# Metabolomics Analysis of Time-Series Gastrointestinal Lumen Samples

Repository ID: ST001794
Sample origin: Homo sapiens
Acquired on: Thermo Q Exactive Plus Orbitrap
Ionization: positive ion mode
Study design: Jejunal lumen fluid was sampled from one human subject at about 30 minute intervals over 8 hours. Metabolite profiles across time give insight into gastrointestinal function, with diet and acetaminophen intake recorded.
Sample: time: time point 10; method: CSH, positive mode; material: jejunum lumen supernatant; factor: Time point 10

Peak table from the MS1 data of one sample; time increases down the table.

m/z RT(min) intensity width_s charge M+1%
518.324 2.59 1.4e5 2 - -
214.116 2.59 1.4e5 6 - -
282.280 2.60 9.7e5 3 1 20
236.169 2.60 5.6e5 4 1 6
682.366 2.60 2.0e5 3 - -
654.335 2.60 1.4e5 2 - -
259.149 2.60 6.5e5 64 - -
214.150 2.60 5.4e5 9 - -
304.262 2.60 2.2e5 3 - -
404.298 2.60 2.0e5 3 1 18
488.313 2.60 1.5e5 4 - -
466.331 2.61 9.5e5 4 1 25
354.338 2.61 3.8e5 3 1 28
198.178 2.61 2.6e5 21 - -
510.394 2.61 1.9e5 4 1 42
343.333 2.61 1.6e5 12 - -
429.155 2.61 1.4e5 2 - -
336.291 2.62 5.3e5 3 1 24
399.396 2.62 3.3e5 3 1 31
376.320 2.62 1.7e5 3 - -
224.202 2.63 1.9e5 30 - -
456.370 2.63 4.2e5 11 1 25
412.344 2.64 5.3e5 11 1 25
358.369 2.64 1.4e5 3 - -
439.316 2.65 2.7e5 4 1 13
216.924 2.65 1.9e5 6 - -
278.894 2.65 1.6e5 5 - -
228.106 2.65 1.6e5 29 - -
270.280 2.66 4.9e5 3 1 22
288.923 2.66 4.6e5 6 - -
440.375 2.66 2.5e5 11 - -
430.391 2.66 1.4e5 3 - -
226.952 2.66 4.8e5 7 - -
356.911 2.66 2.0e5 5 - -
198.179 2.66 1.6e5 2 - -
369.242 2.67 2.1e5 3 1 15
413.268 2.67 1.6e5 5 - -
702.497 2.68 9.6e5 3 1 45
691.532 2.68 9.6e5 2 1 34
674.466 2.68 9.5e5 4 1 51
714.609 2.68 7.9e5 2 1 41
683.546 2.68 5.1e5 2 1 45
436.344 2.68 4.4e5 13 1 29
483.226 2.68 4.1e5 3 1 25
421.255 2.68 4.0e5 3 1 23
713.515 2.68 3.1e5 2 1 49
415.238 2.68 3.1e5 3 1 35
551.214 2.68 2.4e5 3 - -
593.279 2.68 2.3e5 3 1 44
690.536 2.68 2.0e5 2 - -
695.395 2.68 1.7e5 3 1 47
468.347 2.68 1.4e5 3 - -
348.312 2.69 7.2e5 3 1 22
313.275 2.69 5.4e5 3 - -
144.983 2.69 1.6e5 3 - -
717.548 2.70 9.0e5 2 1 48
741.623 2.70 2.9e5 4 - -
709.562 2.70 2.8e5 2 - -
716.552 2.70 2.2e5 2 - -
712.593 2.70 4.0e5 2 - -
509.242 2.70 3.8e5 2 1 26
538.389 2.71 6.2e5 4 1 33
236.169 2.71 5.7e5 7 - -
214.106 2.71 3.6e5 8 - -
492.295 2.73 8.0e5 3 1 38
441.254 2.73 5.0e5 6 - -
411.221 2.73 1.4e5 4 - -
395.257 2.74 1.1e6 3 1 26
140.069 2.74 1.0e6 4 - -
554.422 2.74 9.9e5 2 2 87
732.569 2.74 9.9e5 2 2 118
247.243 2.74 8.6e5 2 1 20
283.265 2.74 4.6e5 3 1 11
322.275 2.74 3.7e5 3 - -
497.345 2.74 2.1e5 5 - -
1055.786 2.74 1.9e5 3 - -
737.064 2.74 1.8e5 2 - -
797.549 2.74 5.9e5 4 1 50
1464.140 2.74 3.4e5 4 1 88
787.520 2.74 3.2e5 3 1 59
533.434 2.74 1.9e5 3 - -
636.471 2.74 1.9e5 2 - -
439.325 2.74 1.8e5 3 - -
196.181 2.74 1.7e5 16 - -
363.309 2.74 1.6e5 2 - -
721.581 2.75 4.5e5 4 1 47
765.547 2.75 4.2e5 4 1 42
703.572 2.75 3.3e5 3 1 55
699.490 2.75 1.8e5 3 - -
200.193 2.75 1.5e5 6 - -
641.427 2.76 1.8e5 3 - -
442.258 2.76 1.5e5 5 - -
759.538 2.77 4.1e5 5 1 45
414.323 2.77 3.8e5 4 1 31
349.213 2.77 2.4e5 5 - -
214.110 2.77 2.1e5 9 - -
767.477 2.77 2.0e5 2 - -
349.275 2.77 6.7e5 4 1 31
765.645 2.77 2.9e5 2 - -
808.688 2.77 1.8e5 2 - -
